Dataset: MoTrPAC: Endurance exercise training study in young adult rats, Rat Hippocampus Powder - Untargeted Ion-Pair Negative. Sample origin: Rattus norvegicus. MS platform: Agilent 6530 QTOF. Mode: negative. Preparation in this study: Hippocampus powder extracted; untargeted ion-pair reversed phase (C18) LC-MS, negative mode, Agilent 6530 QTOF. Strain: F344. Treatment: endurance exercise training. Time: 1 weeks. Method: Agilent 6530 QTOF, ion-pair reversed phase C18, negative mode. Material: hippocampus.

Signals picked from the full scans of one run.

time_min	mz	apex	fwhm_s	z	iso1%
7.85	724.996	1.0e3	7	-	-
7.87	420.999	4.5e3	8	1	21
7.87	861.026	4.2e3	7	1	29
7.87	951.058	4.2e3	7	1	34
7.87	469.230	3.3e3	8	1	29
7.87	449.058	2.7e3	5	-	-
7.87	427.014	2.7e3	8	-	-
7.87	1163.079	2.5e3	5	1	37
7.87	1031.029	2.3e3	8	-	-
7.87	429.989	2.2e3	6	-	-
7.87	706.991	1.9e3	7	-	-
7.87	946.007	1.8e3	7	1	42
7.87	612.989	1.7e3	4	-	-
7.87	1037.045	1.4e3	6	-	-
7.87	748.007	1.3e3	5	-	-
7.87	599.987	1.2e3	9	-	-
7.87	1121.052	1.2e3	8	-	-
7.87	200.989	1.2e3	6	-	-
7.87	1135.020	1.1e3	13	1	47
7.87	560.199	1.1e3	5	-	-
7.87	1099.069	1.0e3	7	-	-
7.87	627.062	1.0e3	9	-	-
7.88	754.024	4.7e3	7	1	26
7.88	929.075	4.2e3	7	1	42
7.88	422.954	4.0e3	7	-	-
7.88	691.028	4.0e3	7	1	21
7.88	61.989	3.1e3	13	-	-
7.88	405.033	2.4e3	6	-	-
7.88	1185.058	2.2e3	6	1	57
7.88	423.967	2.1e3	7	-	-
7.88	511.037	1.9e3	7	-	-
7.88	1009.046	1.8e3	6	-	-
7.88	553.046	1.7e3	7	-	-
7.88	789.003	1.6e3	9	-	-
7.88	1116.004	1.4e3	5	-	-
7.88	630.110	1.4e3	8	-	-
7.88	1094.024	1.3e3	8	-	-
7.88	745.031	1.2e3	7	-	-
7.88	471.040	1.2e3	6	-	-
7.88	1113.041	1.1e3	8	1	74
7.88	713.010	1.0e3	7	-	-
7.88	967.024	1.0e3	5	-	-
7.88	575.030	1.0e3	7	-	-
7.90	509.016	2.3e3	8	-	-
7.90	767.021	1.8e3	8	-	-
7.90	503.002	1.8e3	8	-	-
7.90	1100.048	1.6e3	8	-	-
7.92	492.984	1.6e3	7	-	-
7.92	524.984	1.3e3	8	-	-
7.92	769.993	1.1e3	8	-	-
7.92	486.968	1.1e3	6	-	-
7.95	1054.080	1.2e3	7	-	-
7.97	1032.033	1.7e3	9	-	-
7.98	1056.040	3.9e3	4	1	58
7.98	1071.050	2.9e3	6	1	65
7.98	429.204	2.0e3	5	-	-
7.98	59.011	2.0e3	5	-	-
7.98	1041.026	1.5e3	9	-	-
7.98	1035.064	1.5e3	4	-	-
7.98	1178.011	1.4e3	5	-	-
7.98	709.020	1.3e3	5	-	-
7.98	992.042	1.3e3	5	-	-
7.98	553.995	1.2e3	5	-	-
7.98	1019.051	1.1e3	4	-	-
7.98	1079.028	1.1e3	7	-	-
8.00	1049.070	4.8e3	5	-	-
8.00	607.029	2.9e3	5	1	31
8.00	1093.037	2.8e3	4	1	56
8.00	517.002	2.4e3	4	-	-
8.00	1065.045	1.6e3	5	-	-
8.00	797.075	1.2e3	5	-	-
8.00	1087.016	1.2e3	5	-	-
8.02	696.080	4.1e3	6	-	-
8.02	532.011	3.5e3	8	-	-
8.02	1134.052	2.4e3	4	-	-
8.02	1084.071	2.1e3	4	1	38
8.02	268.898	2.0e3	5	-	-
8.02	745.081	1.8e3	4	-	-
8.02	1119.046	1.8e3	5	-	-
8.02	1043.058	1.6e3	5	-	-
8.02	1148.020	1.6e3	4	-	-
8.02	730.070	1.6e3	5	-	-
8.02	444.983	1.5e3	4	-	-
8.02	899.067	1.5e3	6	-	-
8.02	917.014	1.4e3	4	-	-
8.02	1091.090	1.4e3	4	-	-
8.02	1073.584	1.3e3	4	-	-
8.02	902.553	1.3e3	4	-	-
8.02	851.978	1.2e3	5	-	-
8.02	790.997	1.1e3	4	-	-
8.02	985.069	1.1e3	4	-	-
8.02	818.004	1.1e3	5	-	-
8.02	918.054	1.1e3	6	-	-
8.02	434.043	9.9e2	4	-	-
8.03	1102.033	4.5e3	5	1	53
8.03	459.989	3.2e3	4	-	-
8.03	1126.034	2.7e3	5	-	-
8.03	763.005	2.4e3	5	-	-
8.03	1091.577	2.3e3	4	2	89
8.03	1139.021	2.3e3	5	-	-
